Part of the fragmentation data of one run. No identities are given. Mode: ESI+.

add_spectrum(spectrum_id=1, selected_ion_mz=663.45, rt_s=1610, mz=[339.1185, 433.2003, 463.2441, 495.4202, 503.4821, 534.3696, 551.1932, 561.1845, 579.3287, 603.1061, 606.7473, 607.2936, 619.5923, 627.1526, 635.1175, 644.8508, 645.4821, 646.2800], intensity=[494, 871, 1067, 484, 867, 396, 4814, 571, 385, 1225, 882, 9999, 411, 1378, 500, 749, 2883, 528])

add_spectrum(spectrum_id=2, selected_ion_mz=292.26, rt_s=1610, mz=[202.2310, 207.0995, 219.1741, 230.1840, 232.0037, 233.2010, 245.9486, 247.1135, 248.1227, 249.1700, 250.2622, 251.1267, 260.2039, 264.1659, 265.1498, 274.1618, 275.1509, 277.0639], intensity=[369, 558, 9999, 383, 1041, 586, 1023, 818, 818, 957, 536, 350, 887, 1477, 1117, 5854, 2422, 859])

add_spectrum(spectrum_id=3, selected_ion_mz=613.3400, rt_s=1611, mz=[323.2854, 369.3444, 398.7522, 427.1114, 485.1505, 495.0531, 518.5431, 531.1273, 543.5595, 568.5547, 569.2625, 570.1061, 576.8767, 577.4666, 585.1963, 594.7424, 595.3610, 596.3187], intensity=[1638, 1973, 1957, 2131, 2012, 1858, 1595, 2510, 2018, 2212, 5252, 3327, 1598, 1871, 3263, 1872, 9999, 7336])

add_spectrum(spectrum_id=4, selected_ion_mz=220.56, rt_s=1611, mz=[136.0623, 148.1018, 150.9847, 158.9772, 160.1608, 161.1057, 164.0983, 165.0036, 175.0802, 176.9827, 178.1506, 179.0459, 191.9687, 193.0371, 202.0438, 203.0827, 204.0220, 205.2296], intensity=[1705, 1230, 934, 1048, 1123, 1309, 1143, 1216, 3242, 3351, 3042, 1912, 2621, 2890, 9999, 9214, 3436, 1112])

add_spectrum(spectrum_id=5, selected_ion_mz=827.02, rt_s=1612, mz=[358.7136, 376.3024, 387.0969, 424.2944, 428.3189, 438.1639, 443.3063, 450.3270, 518.4989, 531.5609, 565.2214, 618.3129, 680.4822, 755.9721, 782.6608, 798.1667, 808.0566, 809.0828], intensity=[2468, 3361, 2147, 3525, 3742, 6308, 5668, 2107, 2829, 2881, 2754, 2990, 9999, 2768, 5209, 3574, 3725, 5253])

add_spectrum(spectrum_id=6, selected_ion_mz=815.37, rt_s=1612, mz=[231.0701, 351.0847, 417.2454, 419.1992, 458.7560, 497.2524, 525.4056, 537.3909, 551.4703, 565.9963, 597.6049, 614.6601, 698.6786, 765.7425, 779.1723, 796.5575, 797.3143, 815.3769], intensity=[901, 911, 867, 795, 824, 794, 749, 1340, 903, 1319, 737, 802, 1200, 1044, 1236, 2046, 2472, 9999])

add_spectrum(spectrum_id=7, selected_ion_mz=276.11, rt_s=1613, mz=[192.1301, 198.2154, 202.2602, 204.2600, 206.1101, 215.1027, 216.1264, 217.0462, 218.0246, 219.2241, 230.1205, 230.8970, 232.0922, 243.8541, 245.1947, 257.0083, 258.0935, 259.1143], intensity=[1030, 664, 689, 738, 943, 676, 1941, 1472, 1858, 667, 2243, 962, 2475, 674, 685, 800, 9999, 1547])

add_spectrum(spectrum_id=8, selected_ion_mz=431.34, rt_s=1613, mz=[191.1532, 303.1407, 314.9837, 357.0785, 369.2924, 371.0604, 372.9842, 386.2302, 387.0688, 389.1072, 390.1688, 394.9831, 399.0759, 403.2508, 404.1850, 412.6674, 413.1878, 414.2117], intensity=[262, 269, 305, 333, 337, 511, 421, 315, 962, 292, 312, 530, 402, 311, 478, 340, 9999, 1266])

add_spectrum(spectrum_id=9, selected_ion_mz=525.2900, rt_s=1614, mz=[365.1291, 379.0786, 408.2004, 424.3048, 450.2581, 462.0425, 463.3684, 464.4355, 472.0603, 479.3196, 481.2613, 482.3206, 489.1488, 490.0485, 495.3626, 506.6133, 507.1813, 508.1900], intensity=[1433, 1755, 1041, 1559, 1109, 1884, 1018, 1540, 1420, 1006, 7195, 2378, 1663, 1060, 1488, 2522, 9999, 4005])

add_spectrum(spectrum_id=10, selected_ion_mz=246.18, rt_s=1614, mz=[133.8725, 160.1297, 162.1517, 186.1259, 187.0599, 188.0744, 189.9373, 200.1898, 202.2094, 203.1796, 204.0431, 205.1400, 214.1160, 215.0561, 218.0742, 228.0240, 229.1295, 231.1493], intensity=[849, 817, 954, 2037, 1241, 1670, 1259, 2032, 1735, 912, 1709, 921, 736, 2214, 5252, 9999, 2600, 1841])

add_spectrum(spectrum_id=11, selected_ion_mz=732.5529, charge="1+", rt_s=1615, mz=[302.0678, 367.0347, 372.4048, 373.3390, 401.3316, 419.2439, 426.1703, 435.9912, 443.2394, 444.3371, 455.0531, 468.1703, 504.9774, 650.6798, 687.2297, 688.7562, 704.2415, 714.1255], intensity=[3251, 2543, 2468, 2973, 4936, 2708, 3997, 2904, 3515, 3999, 4824, 4534, 6425, 8283, 4595, 7688, 4042, 9999])

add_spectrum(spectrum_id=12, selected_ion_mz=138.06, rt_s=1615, mz=[94.0284, 94.9263, 95.9266, 96.9064, 108.0315, 109.0791, 109.9987, 121.0019], intensity=[543, 2055, 9999, 2618, 2292, 3908, 4727, 2301])

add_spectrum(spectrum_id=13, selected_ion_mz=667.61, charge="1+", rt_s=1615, mz=[290.0906, 345.2367, 355.1687, 451.3763, 460.2834, 506.1470, 516.5497, 546.3738, 553.4235, 609.3346, 623.0336, 624.1216, 631.1147, 632.3973, 640.3738, 649.1570, 650.0453, 650.5678], intensity=[1964, 1280, 3733, 1354, 2084, 1221, 3044, 1697, 1183, 2145, 3567, 1610, 2065, 1466, 2110, 9999, 2093, 4504])

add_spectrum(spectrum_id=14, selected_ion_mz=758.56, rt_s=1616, mz=[375.2574, 381.9125, 441.0825, 449.1241, 469.2231, 505.0314, 545.1161, 609.5154, 687.3829, 690.5493, 696.2518, 698.3540, 699.3928, 713.2191, 715.2047, 716.1967, 722.3360, 740.6482], intensity=[3518, 2646, 3110, 2942, 2863, 2180, 2116, 3410, 8251, 3938, 3718, 5717, 2065, 2345, 3769, 2793, 8549, 9999])

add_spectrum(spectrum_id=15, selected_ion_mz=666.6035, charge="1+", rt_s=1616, mz=[228.0738, 357.2910, 360.1427, 400.2576, 406.2108, 443.9594, 483.1439, 519.9869, 539.2711, 602.5635, 603.2664, 607.2641, 609.1204, 621.3982, 622.3450, 623.2176, 648.2540, 649.3113], intensity=[1559, 2198, 2147, 1692, 2042, 2424, 2302, 1561, 1819, 2074, 2654, 2905, 1833, 1526, 2881, 2810, 2697, 9999])

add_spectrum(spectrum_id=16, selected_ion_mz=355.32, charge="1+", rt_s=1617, mz=[257.2189, 274.0721, 293.2312, 295.2061, 296.1613, 309.2354, 310.1676, 311.0814, 312.2952, 313.1751, 314.2545, 319.1718, 327.1564, 328.2298, 331.0030, 332.0537, 337.1348, 337.9965], intensity=[605, 511, 564, 992, 1343, 1166, 524, 1457, 433, 9999, 9398, 664, 1645, 1390, 3278, 2143, 3955, 1965])

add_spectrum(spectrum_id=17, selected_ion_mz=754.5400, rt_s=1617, mz=[364.1447, 427.1468, 454.4797, 461.0974, 511.5616, 564.2415, 571.3123, 584.9789, 613.9836, 666.3646, 686.0972, 691.3389, 695.0871, 695.6723, 710.2339, 722.3575, 723.3626, 736.1850], intensity=[1902, 2285, 2116, 1940, 2043, 2477, 9999, 1958, 1770, 1919, 3872, 2412, 7719, 6596, 4973, 1979, 2386, 9389])

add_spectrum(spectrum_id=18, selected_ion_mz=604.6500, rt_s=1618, mz=[302.8792, 321.2252, 340.2551, 435.3433, 443.2032, 444.9571, 485.5464, 510.4895, 520.2864, 529.4187, 543.5030, 545.2831, 548.9290, 560.1381, 561.1263, 563.2932, 586.4084, 587.2285], intensity=[1124, 2076, 1308, 1157, 1570, 1636, 2355, 1293, 1437, 1197, 3051, 3032, 2272, 7133, 5815, 1898, 7104, 9999])

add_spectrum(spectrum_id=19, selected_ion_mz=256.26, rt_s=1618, mz=[87.9598, 101.8613, 116.0166, 120.9963, 200.1335, 210.0493, 211.0365, 212.0592, 214.1438, 215.0731, 220.1183, 228.1371, 229.0666, 238.1049, 239.1052, 240.1550, 241.0831, 242.0745], intensity=[5476, 4935, 2034, 1456, 2632, 2456, 2799, 3623, 5149, 2135, 1535, 5338, 4402, 9999, 4819, 2012, 1782, 2462])

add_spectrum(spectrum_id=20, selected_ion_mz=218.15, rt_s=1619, mz=[126.0358, 135.9992, 147.9959, 158.8681, 162.1011, 168.0374, 174.0746, 175.0328, 176.1562, 177.1674, 187.9697, 189.2210, 190.0818, 191.0133, 200.0562, 201.0398, 203.0985, 218.1478], intensity=[291, 209, 293, 198, 253, 483, 337, 199, 815, 215, 201, 288, 782, 232, 1632, 359, 352, 9999])

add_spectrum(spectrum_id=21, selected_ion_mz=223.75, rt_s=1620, mz=[149.0876, 149.9987, 162.9892, 164.2051, 165.0375, 166.1217, 176.9422, 178.1257, 179.0140, 180.9956, 182.1051, 183.0092, 192.0859, 195.1421, 195.9780, 205.1159, 206.0287, 207.0694], intensity=[1341, 1476, 1972, 2188, 2525, 1513, 3085, 3235, 2491, 2419, 2673, 4534, 1570, 2235, 2225, 8523, 9999, 2670])

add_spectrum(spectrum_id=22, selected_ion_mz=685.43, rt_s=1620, mz=[297.1632, 334.1740, 357.2792, 385.2871, 426.4621, 427.3151, 431.2642, 461.3152, 473.4223, 505.2122, 627.6449, 639.3810, 640.4597, 649.2624, 657.4821, 658.4193, 667.3156, 668.0455], intensity=[2677, 3133, 3010, 2749, 3050, 2784, 3773, 3242, 4529, 3810, 3575, 3641, 7413, 3268, 5192, 2753, 8531, 9999])

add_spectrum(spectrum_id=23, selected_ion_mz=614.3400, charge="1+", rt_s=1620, mz=[367.1599, 386.1926, 408.4126, 415.0812, 493.1606, 503.2890, 512.5640, 555.5668, 569.3889, 571.2847, 578.2766, 582.1898, 586.2841, 595.5126, 596.3196, 596.9250, 597.4702, 598.3684], intensity=[7898, 3776, 5387, 5819, 5607, 3507, 4605, 3915, 8241, 6918, 5171, 8233, 3474, 9999, 9358, 3871, 3990, 3830])

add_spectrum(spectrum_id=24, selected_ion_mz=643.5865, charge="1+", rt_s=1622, mz=[295.3016, 309.1273, 337.2301, 380.2256, 408.2828, 432.3473, 479.1558, 502.5116, 515.1960, 519.4239, 565.4504, 599.2776, 600.4910, 608.3770, 615.4771, 623.7478, 625.4158, 626.4139], intensity=[1570, 1327, 1232, 1273, 1133, 1116, 1658, 1968, 1123, 1305, 1095, 1662, 2763, 1192, 1295, 2394, 9999, 1583])

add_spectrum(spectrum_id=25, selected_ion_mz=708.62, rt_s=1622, mz=[317.1584, 331.0621, 356.1579, 361.3307, 403.1510, 421.0954, 424.0321, 428.2867, 554.4104, 605.2859, 607.3301, 663.2936, 663.9512, 665.4717, 677.4567, 680.3998, 690.2197, 691.1656], intensity=[1383, 3452, 1293, 1257, 1352, 1623, 1269, 1360, 1431, 1483, 4387, 9999, 3330, 1509, 1817, 1907, 5297, 1766])

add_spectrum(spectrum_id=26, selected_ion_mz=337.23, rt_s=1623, mz=[175.9646, 212.1143, 249.2764, 262.1663, 278.2695, 291.0656, 292.1275, 293.1613, 294.2804, 295.1457, 296.1981, 301.2385, 308.1317, 309.0815, 310.2658, 319.0695, 320.1156, 322.0594], intensity=[830, 917, 915, 987, 1210, 2085, 1887, 2106, 1470, 1485, 948, 1066, 1051, 1993, 1689, 9999, 5400, 1529])

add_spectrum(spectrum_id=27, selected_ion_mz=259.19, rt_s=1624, mz=[186.1209, 199.1742, 200.0347, 201.0417, 203.1495, 213.0421, 214.0946, 215.0762, 216.2407, 216.9454, 229.1656, 231.0265, 231.9926, 241.0106, 242.1386, 243.0741, 244.0895, 245.0946], intensity=[306, 553, 918, 373, 302, 293, 420, 559, 401, 352, 656, 946, 519, 9999, 987, 368, 507, 449])

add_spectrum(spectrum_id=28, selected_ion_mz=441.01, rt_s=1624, mz=[339.0975, 342.9946, 370.3051, 378.1899, 380.9591, 382.2252, 394.1332, 395.1424, 396.1308, 397.2661, 398.1732, 404.9560, 409.3245, 412.2415, 413.2666, 422.1906, 423.1762, 424.1857], intensity=[896, 1088, 820, 910, 1351, 1105, 1001, 1658, 1511, 2790, 1061, 915, 1223, 2330, 1576, 4938, 9999, 1755])

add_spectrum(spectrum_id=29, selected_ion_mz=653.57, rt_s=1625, mz=[347.2050, 355.3449, 369.3307, 401.3903, 467.1999, 551.4538, 591.1575, 593.4814, 595.1962, 606.8817, 609.3253, 610.5118, 618.3479, 625.3613, 635.1139, 636.1122, 637.2596, 644.6461], intensity=[1342, 1355, 1343, 1828, 1328, 1585, 1625, 1908, 2189, 2394, 2623, 1364, 1747, 2712, 9999, 2523, 1333, 1496])

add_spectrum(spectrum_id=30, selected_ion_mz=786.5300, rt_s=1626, mz=[253.1483, 333.2406, 357.3181, 361.2430, 408.1856, 423.8989, 458.4256, 533.4299, 570.1111, 647.2573, 663.4189, 664.4785, 715.4023, 744.5392, 750.2917, 756.3391, 758.3320, 768.1911], intensity=[1182, 1002, 953, 945, 855, 1775, 2298, 873, 1233, 1103, 9999, 1460, 1811, 1623, 1688, 873, 1181, 6450])

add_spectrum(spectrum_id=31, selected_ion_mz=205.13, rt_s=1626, mz=[109.0746, 121.9326, 126.0437, 135.0902, 138.0679, 144.9458, 148.0378, 149.0195, 159.1094, 160.0191, 162.0183, 163.0885, 164.0327, 175.0427, 177.0280, 187.0904, 188.0418, 190.0708], intensity=[1202, 786, 770, 1350, 730, 1275, 921, 1161, 819, 2427, 1926, 3914, 5592, 3007, 9339, 9999, 8917, 1509])

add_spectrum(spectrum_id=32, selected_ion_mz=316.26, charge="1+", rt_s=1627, mz=[174.0238, 185.0581, 186.0571, 239.2743, 240.9833, 242.0586, 246.2036, 256.0796, 259.1970, 260.0641, 270.1641, 271.1856, 272.1550, 274.1241, 288.1447, 289.1344, 298.1826, 299.0812], intensity=[410, 1105, 832, 432, 1638, 9999, 433, 1007, 513, 1744, 1009, 720, 1100, 984, 972, 468, 3933, 2356])

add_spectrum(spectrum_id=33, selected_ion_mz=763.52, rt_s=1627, mz=[343.0235, 404.1011, 418.2407, 430.3420, 432.2863, 451.3228, 453.4723, 458.2790, 524.3158, 531.4851, 595.6379, 613.5912, 632.3317, 647.2350, 689.5853, 717.3417, 745.1390, 746.5119], intensity=[2286, 2330, 2368, 2828, 2627, 2467, 2238, 2714, 2551, 3675, 2394, 3074, 2864, 2608, 2454, 2913, 9999, 2263])

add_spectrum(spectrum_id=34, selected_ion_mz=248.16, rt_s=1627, mz=[148.1135, 161.1355, 162.1138, 175.1032, 178.0061, 189.1105, 189.9779, 191.9948, 202.1464, 203.1418, 204.1406, 205.1439, 206.1046, 216.1778, 220.0367, 230.1600, 231.0471, 233.2097], intensity=[694, 502, 493, 588, 533, 942, 956, 589, 1089, 1547, 1116, 1385, 1292, 744, 1957, 9999, 1778, 579])

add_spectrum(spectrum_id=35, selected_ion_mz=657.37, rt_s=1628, mz=[277.1962, 305.3170, 319.3025, 339.3649, 413.3632, 481.0265, 525.4172, 589.1951, 598.3297, 600.6348, 611.5103, 612.6921, 613.3271, 614.4685, 621.3416, 628.0427, 639.2296, 640.2403], intensity=[1631, 2773, 1613, 1803, 1576, 2238, 2675, 2004, 4061, 1629, 3101, 4034, 3433, 1732, 1944, 1940, 9999, 5814])

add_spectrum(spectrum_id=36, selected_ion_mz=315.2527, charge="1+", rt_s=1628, mz=[185.0540, 241.0084, 259.0300, 269.0657, 270.0760, 271.1965, 287.0924, 297.0848, 298.2417], intensity=[1725, 9999, 1159, 236, 227, 214, 273, 1059, 353])

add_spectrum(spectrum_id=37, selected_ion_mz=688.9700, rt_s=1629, mz=[244.0042, 308.9861, 312.8748, 333.2307, 485.4450, 523.3639, 529.4990, 599.9008, 604.4283, 620.9878, 629.6132, 642.5225, 644.2092, 652.3503, 661.3137, 670.2379, 671.1839, 671.6890], intensity=[1966, 1606, 2108, 3081, 3664, 2412, 2140, 1603, 1618, 2073, 3769, 1806, 4494, 4455, 3811, 9999, 8905, 1741])

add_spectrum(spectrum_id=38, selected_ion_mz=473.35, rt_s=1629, mz=[217.1799, 286.2081, 345.0452, 357.2338, 385.2996, 413.2736, 414.0533, 414.8938, 415.4373, 427.1618, 429.1845, 430.1293, 431.1773, 431.9341, 445.0513, 446.1629, 455.1435, 456.2067], intensity=[565, 475, 668, 532, 549, 9999, 829, 458, 486, 616, 821, 1236, 9760, 829, 709, 615, 4152, 3337])

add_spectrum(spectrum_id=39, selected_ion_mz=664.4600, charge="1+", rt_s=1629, mz=[468.4536, 496.5005, 504.7944, 510.4468, 548.9373, 551.3028, 552.3095, 586.6075, 592.3654, 603.2550, 607.2336, 608.1960, 623.1390, 627.4854, 644.3209, 645.9553, 646.5617, 647.1951], intensity=[597, 507, 394, 336, 398, 3530, 3711, 411, 446, 539, 3039, 9999, 589, 373, 351, 741, 661, 1172])

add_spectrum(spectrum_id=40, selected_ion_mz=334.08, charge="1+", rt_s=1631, mz=[271.1363, 272.2578, 274.1363, 275.1277, 287.0974, 288.2119, 289.1333, 290.1191, 291.0348, 292.1581, 298.1225, 305.1496, 306.0998, 315.1181, 316.1828, 317.1982, 318.1433, 332.4007], intensity=[1211, 1539, 1311, 868, 880, 2829, 2977, 2256, 923, 1431, 754, 2339, 3248, 5230, 9999, 2368, 751, 829])

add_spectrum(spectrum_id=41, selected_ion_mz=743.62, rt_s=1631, mz=[355.7113, 396.9116, 398.9989, 440.9005, 539.1430, 575.3900, 623.5095, 630.1109, 651.4943, 680.3250, 681.2099, 685.4702, 690.0612, 698.0071, 699.2615, 725.3430, 726.2895, 727.5307], intensity=[1161, 1465, 1391, 1682, 1560, 1038, 1121, 1146, 1124, 2112, 1061, 1489, 1695, 1488, 2971, 9999, 2162, 1256])

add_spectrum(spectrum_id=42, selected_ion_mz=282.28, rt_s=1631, mz=[134.0673, 138.9151, 149.0608, 163.0877, 170.1383, 211.0537, 223.2074, 226.1782, 236.1659, 238.0244, 239.0865, 239.9876, 241.0620, 247.1891, 254.0489, 255.0588, 264.0288, 265.1866], intensity=[494, 501, 715, 540, 533, 718, 679, 840, 1083, 541, 901, 1291, 649, 7055, 734, 1020, 3713, 9999])

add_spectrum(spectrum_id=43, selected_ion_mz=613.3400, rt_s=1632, mz=[357.1547, 372.3693, 426.1851, 485.2156, 497.1804, 507.5277, 525.3370, 538.1262, 553.5740, 567.0123, 569.0814, 570.5980, 572.1508, 577.1588, 585.4922, 594.2864, 595.3396, 596.3053], intensity=[2212, 2212, 1923, 2875, 2232, 2047, 2234, 1852, 1582, 2832, 6390, 3365, 2857, 3783, 1535, 1955, 9999, 3751])

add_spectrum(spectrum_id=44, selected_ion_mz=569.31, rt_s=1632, mz=[316.1932, 328.9977, 409.2600, 416.4517, 423.1999, 433.4335, 445.2621, 507.4376, 509.3141, 524.1522, 525.3782, 526.3810, 533.3724, 538.3226, 541.0824, 551.2335, 552.3389, 569.3087], intensity=[161, 265, 170, 244, 182, 159, 207, 218, 229, 204, 946, 214, 373, 293, 187, 1186, 801, 9999])

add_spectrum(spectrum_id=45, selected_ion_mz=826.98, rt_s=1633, mz=[376.3279, 393.0706, 440.2365, 446.8261, 492.3279, 507.3312, 544.0783, 579.4667, 667.5814, 673.4677, 689.5624, 746.7827, 764.6429, 765.5033, 783.4066, 790.4290, 791.0715, 808.3681], intensity=[2035, 1766, 2265, 5249, 2417, 2111, 2158, 1757, 1810, 1914, 2328, 5936, 3835, 2384, 4363, 3051, 2256, 9999])

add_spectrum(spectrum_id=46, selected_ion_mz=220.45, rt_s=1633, mz=[150.0722, 160.0411, 160.9669, 162.0960, 163.0795, 164.1904, 164.9796, 175.0156, 176.1373, 177.1130, 178.0086, 179.0782, 190.9132, 191.9838, 193.2135, 202.0472, 203.0959, 204.0743], intensity=[1336, 1233, 1269, 1913, 1449, 1410, 1118, 1510, 2532, 1474, 2882, 1993, 1080, 3053, 1369, 9999, 9523, 3480])

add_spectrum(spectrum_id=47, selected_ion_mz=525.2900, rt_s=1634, mz=[327.1738, 349.1571, 397.1978, 445.4879, 457.0307, 461.2971, 463.2593, 465.0535, 467.2114, 479.2716, 481.1709, 482.1620, 483.0524, 489.0775, 497.1923, 506.5457, 507.2448, 508.1455], intensity=[1001, 1868, 1029, 1194, 1024, 1352, 2958, 1802, 1665, 2019, 5392, 1872, 1910, 3729, 3996, 1253, 9999, 6894])

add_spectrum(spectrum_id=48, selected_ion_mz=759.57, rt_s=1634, mz=[324.1595, 420.4330, 443.4093, 455.1860, 462.8160, 558.3322, 574.5466, 576.0844, 613.5844, 639.4625, 656.5098, 657.1752, 685.4110, 691.0560, 715.3591, 716.2410, 722.9307, 741.2542], intensity=[2322, 2524, 2751, 4489, 2119, 2281, 3083, 3076, 3923, 2737, 2489, 2602, 2307, 2140, 4279, 3520, 2739, 9999])

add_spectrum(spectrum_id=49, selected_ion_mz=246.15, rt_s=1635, mz=[171.9389, 174.1526, 186.0493, 187.0916, 188.1668, 190.0663, 200.1262, 200.9314, 202.1390, 203.1932, 203.9425, 214.0264, 215.1174, 217.2066, 218.0392, 228.0750, 229.0872, 231.0937], intensity=[1239, 786, 1788, 1303, 2017, 1889, 1788, 1657, 1773, 1795, 3093, 742, 2793, 802, 3949, 9999, 4211, 1827])

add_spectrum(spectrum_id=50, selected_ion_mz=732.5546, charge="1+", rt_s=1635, mz=[360.3805, 416.0726, 525.2310, 528.6445, 544.1717, 554.2200, 563.3542, 581.0698, 595.2260, 619.5314, 641.7637, 685.9337, 694.0724, 700.2856, 714.0174, 714.5599, 715.3549, 732.5640], intensity=[3667, 1520, 1605, 1485, 1910, 1564, 2218, 1803, 2121, 1460, 1748, 1714, 1592, 2020, 3840, 9999, 2060, 4577])

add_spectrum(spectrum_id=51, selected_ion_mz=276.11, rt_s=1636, mz=[174.0081, 176.0275, 190.0658, 202.1384, 204.0374, 204.9751, 206.1626, 216.0445, 217.0653, 230.0484, 231.1556, 232.1854, 247.2555, 248.1503, 257.1417, 258.1288, 259.1186, 261.0310], intensity=[819, 796, 1003, 889, 747, 803, 813, 1949, 970, 1853, 670, 1942, 949, 2125, 927, 9999, 2477, 1252])

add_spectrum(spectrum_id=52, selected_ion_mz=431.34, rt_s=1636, mz=[196.0933, 344.1660, 346.2747, 362.1268, 363.0786, 369.2806, 370.0766, 372.1686, 373.1815, 385.0364, 386.1695, 387.1698, 388.1111, 394.9769, 403.1922, 404.1011, 413.2713, 414.1739], intensity=[344, 320, 301, 319, 350, 316, 282, 483, 426, 487, 345, 925, 669, 472, 571, 350, 9999, 1931])

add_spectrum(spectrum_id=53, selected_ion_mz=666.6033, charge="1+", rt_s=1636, mz=[344.1454, 369.1013, 517.6864, 521.0752, 553.2318, 591.4825, 602.6099, 603.4022, 605.2717, 607.4110, 609.5140, 616.9823, 623.3716, 624.1537, 632.2115, 649.2219, 650.1828, 657.9562], intensity=[3398, 2064, 2636, 2754, 2351, 2771, 3083, 2732, 2563, 2341, 2365, 2402, 7924, 3112, 2199, 3523, 9999, 2778])

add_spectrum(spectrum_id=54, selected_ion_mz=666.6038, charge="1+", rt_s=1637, mz=[278.1536, 316.7700, 401.2638, 404.9686, 490.4360, 524.4738, 542.2216, 578.8018, 602.7836, 603.5167, 607.0018, 623.2284, 625.2543, 631.2644, 636.2866, 648.2314, 649.3029, 652.7185], intensity=[3894, 3181, 1944, 2944, 1935, 2003, 2027, 2014, 2085, 3110, 1915, 2149, 7709, 3178, 2859, 9999, 8720, 3086])

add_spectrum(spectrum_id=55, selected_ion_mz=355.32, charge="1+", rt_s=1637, mz=[128.9186, 295.1766, 296.1709, 310.2808, 311.2043, 312.2526, 313.2262, 314.1943, 328.2380, 331.0556, 332.1158, 337.1285, 338.0710], intensity=[218, 783, 725, 249, 463, 388, 9999, 8022, 206, 2320, 1429, 1644, 685])

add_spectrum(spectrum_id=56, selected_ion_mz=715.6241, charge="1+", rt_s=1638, mz=[287.2445, 377.7057, 402.2929, 426.0737, 474.0285, 593.8517, 595.4753, 596.4431, 635.2972, 647.5347, 651.1264, 655.2365, 657.4036, 669.0845, 671.7319, 687.4158, 697.1097, 698.5027], intensity=[1655, 2773, 2702, 1896, 1770, 2269, 4262, 2047, 2568, 3364, 3613, 3994, 2159, 2048, 4257, 2084, 9999, 3042])

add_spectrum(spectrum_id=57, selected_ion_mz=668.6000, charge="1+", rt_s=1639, mz=[245.1423, 302.1699, 358.1874, 402.3868, 429.0957, 481.8451, 516.3239, 544.3627, 549.3246, 581.4818, 624.2465, 625.4841, 631.9641, 633.4373, 636.3513, 649.9556, 650.4587, 651.1930], intensity=[1969, 2075, 2009, 1733, 2070, 2522, 2340, 2224, 2293, 2114, 2893, 2181, 5092, 3972, 2602, 4006, 7074, 9999])

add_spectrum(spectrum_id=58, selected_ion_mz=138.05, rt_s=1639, mz=[82.9466, 84.8750, 93.0559, 94.9129, 96.0504, 96.9270, 109.9967, 111.0499, 119.9087, 120.8907, 123.1245, 129.0587], intensity=[726, 358, 869, 530, 4865, 9999, 4419, 1232, 3045, 2292, 1428, 1165])

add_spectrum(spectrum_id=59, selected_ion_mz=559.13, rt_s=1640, mz=[352.0471, 429.3592, 456.2509, 496.2186, 497.4518, 500.3679, 513.3597, 514.4770, 515.1970, 516.4043, 518.0671, 523.3369, 529.8160, 530.5441, 531.3731, 540.2111, 541.2149, 542.1471], intensity=[866, 1296, 937, 915, 1460, 1614, 1048, 1930, 3972, 962, 853, 2132, 1909, 910, 912, 6454, 9999, 1689])

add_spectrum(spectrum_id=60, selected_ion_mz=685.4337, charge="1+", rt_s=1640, mz=[356.2260, 379.0787, 385.1355, 418.3360, 479.0312, 496.1617, 525.6294, 589.1856, 628.2896, 639.2857, 639.9313, 640.6008, 641.4050, 657.2722, 658.3234, 666.5362, 667.3104, 668.2435], intensity=[1758, 2734, 1863, 2258, 2737, 2396, 1942, 2633, 1775, 4764, 2288, 2339, 4584, 5111, 2808, 4780, 9999, 3194])

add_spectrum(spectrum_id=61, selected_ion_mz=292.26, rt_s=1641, mz=[204.1691, 218.1724, 219.1920, 232.1266, 232.9668, 236.0456, 246.1456, 246.9397, 248.1348, 249.0831, 250.1512, 256.1471, 260.2667, 264.1834, 265.1104, 274.0856, 275.0993, 278.0826], intensity=[683, 806, 9999, 1418, 730, 765, 1813, 639, 1373, 1392, 746, 753, 693, 2259, 993, 8990, 3230, 877])

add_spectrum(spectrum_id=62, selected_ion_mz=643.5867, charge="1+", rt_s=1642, mz=[352.9940, 407.1941, 408.0607, 415.3976, 487.3156, 488.1240, 499.1620, 568.9648, 582.2739, 585.3204, 599.2906, 600.2368, 601.3277, 607.0752, 608.4385, 615.4830, 625.2975, 626.2513], intensity=[2314, 1750, 2225, 1970, 2163, 1882, 2318, 1915, 1678, 2162, 3208, 5004, 1678, 2278, 2124, 1867, 9999, 8813])

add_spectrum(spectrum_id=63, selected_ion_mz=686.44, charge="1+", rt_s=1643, mz=[319.3526, 394.4309, 436.1410, 438.3006, 463.4409, 545.0578, 607.1528, 627.0975, 640.0878, 641.1437, 642.2501, 643.2422, 650.3903, 658.1353, 667.2263, 668.1791, 668.7781, 669.4430], intensity=[3819, 6257, 3995, 4768, 5388, 3847, 4232, 3409, 7749, 3841, 5465, 7872, 8174, 3847, 7077, 9999, 4075, 7404])

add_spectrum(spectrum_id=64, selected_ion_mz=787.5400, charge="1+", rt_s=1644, mz=[397.3297, 399.2818, 467.2466, 494.8806, 538.5650, 599.3656, 607.3533, 621.5943, 663.4485, 664.1220, 684.9822, 705.4230, 725.2542, 727.4254, 741.3034, 743.3787, 755.1490, 769.5070], intensity=[1698, 1787, 2248, 1714, 1931, 1836, 2253, 1628, 3513, 9979, 1888, 3127, 3149, 2110, 1919, 2156, 2444, 9999])

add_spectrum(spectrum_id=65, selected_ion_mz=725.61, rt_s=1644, mz=[270.2463, 296.1438, 328.7868, 429.2269, 431.0865, 449.2743, 485.1795, 524.2388, 592.1142, 594.3148, 641.6782, 663.2047, 665.1216, 680.1117, 681.6788, 683.3149, 707.2681, 708.2979], intensity=[2010, 2520, 2947, 2142, 9930, 3793, 2040, 2522, 3134, 2318, 2003, 2947, 2614, 1942, 2483, 1926, 9999, 4099])

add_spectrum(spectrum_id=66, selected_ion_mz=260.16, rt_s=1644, mz=[200.0553, 201.1146, 202.1631, 202.9785, 204.1375, 214.1083, 215.1383, 216.0625, 217.1251, 218.1294, 219.1267, 229.2095, 231.1321, 231.9923, 242.0455, 243.0582, 245.1904, 250.7305], intensity=[1867, 1374, 1141, 1368, 1464, 2900, 1696, 2382, 3125, 2986, 1261, 1165, 1576, 2656, 9999, 2758, 1628, 1050])

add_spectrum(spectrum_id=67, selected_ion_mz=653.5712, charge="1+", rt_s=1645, mz=[364.1252, 366.3223, 383.2639, 385.1324, 389.4284, 468.1044, 508.4115, 544.4128, 573.5544, 595.3229, 596.2824, 608.1304, 610.3229, 611.0947, 618.4414, 626.3547, 636.3066, 637.2029], intensity=[2326, 1836, 2716, 2038, 2024, 2375, 1935, 2178, 2439, 4324, 1760, 1873, 1876, 1994, 3121, 2107, 9999, 7400])

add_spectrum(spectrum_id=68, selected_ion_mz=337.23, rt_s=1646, mz=[224.1968, 263.1068, 267.0451, 269.1389, 278.2325, 279.0676, 291.1453, 292.1551, 293.1598, 294.1734, 295.0828, 305.2797, 306.2986, 309.1448, 309.6827, 310.1924, 319.1229, 320.2185], intensity=[767, 956, 900, 734, 2303, 1011, 1838, 1799, 1804, 1272, 1977, 825, 950, 1914, 982, 1183, 9999, 4580])

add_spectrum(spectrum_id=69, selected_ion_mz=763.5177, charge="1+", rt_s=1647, mz=[331.3274, 428.7274, 433.0854, 541.2464, 613.3055, 635.1620, 636.9869, 663.4622, 667.3204, 695.2158, 704.2791, 717.3915, 719.1154, 719.6240, 735.2868, 744.4126, 745.4513, 753.7656], intensity=[1593, 2080, 2163, 1870, 1805, 1417, 1924, 1393, 1473, 1573, 2783, 3398, 2106, 1705, 4816, 1534, 9999, 2286])

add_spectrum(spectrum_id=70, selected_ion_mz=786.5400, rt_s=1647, mz=[399.2799, 467.2411, 504.9829, 528.4527, 607.1814, 612.4619, 636.6591, 657.2292, 663.2077, 675.2473, 713.2422, 728.4075, 739.9748, 742.3999, 744.8063, 747.7158, 750.5568, 768.1389], intensity=[557, 334, 318, 321, 1427, 611, 562, 521, 9999, 348, 527, 508, 430, 455, 320, 475, 682, 1125])

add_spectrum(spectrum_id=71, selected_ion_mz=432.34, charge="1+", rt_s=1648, mz=[286.2176, 334.2913, 360.2354, 371.2712, 372.0255, 373.2321, 386.3212, 387.1166, 388.0942, 389.3709, 390.1023, 391.1671, 396.1762, 400.0825, 404.2239, 405.2022, 414.1941, 415.0789], intensity=[538, 494, 500, 515, 488, 967, 1132, 1031, 1244, 1323, 507, 1555, 1165, 994, 1027, 588, 9999, 3027])

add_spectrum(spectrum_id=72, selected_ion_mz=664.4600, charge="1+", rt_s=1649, mz=[496.2295, 551.1805, 552.1718, 607.1505, 608.2399, 646.1092, 647.1019], intensity=[262, 1167, 3298, 2489, 9999, 267, 234])

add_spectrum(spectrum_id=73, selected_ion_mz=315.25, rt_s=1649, mz=[184.9471, 241.1273, 243.0866, 244.1128, 255.2233, 256.1954, 257.2329, 259.0591, 269.1684, 270.0718, 271.1484, 272.2963, 273.0968, 274.1124, 283.0769, 287.1478, 297.1337, 298.0217], intensity=[1355, 9999, 212, 226, 285, 760, 290, 1575, 473, 612, 542, 343, 536, 221, 234, 836, 2588, 1266])

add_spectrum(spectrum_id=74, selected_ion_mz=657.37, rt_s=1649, mz=[507.3903, 519.4291, 525.5279, 529.2385, 575.2805, 595.3088, 596.4256, 597.4979, 598.4813, 599.2020, 600.4463, 613.1409, 614.5251, 621.1984, 625.1303, 638.4863, 639.3469, 657.3621], intensity=[308, 272, 590, 522, 250, 698, 333, 249, 259, 439, 373, 595, 428, 358, 351, 1348, 962, 9999])

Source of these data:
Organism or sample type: Ircinia campana
Instrument: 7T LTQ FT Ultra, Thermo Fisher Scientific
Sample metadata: treatment: inhalant reef water; material: seawater dissolved organic matter extract; setting: near-shore hard bottom reef; method: reverse phase LC, positive ESI, FT-ICR
Project: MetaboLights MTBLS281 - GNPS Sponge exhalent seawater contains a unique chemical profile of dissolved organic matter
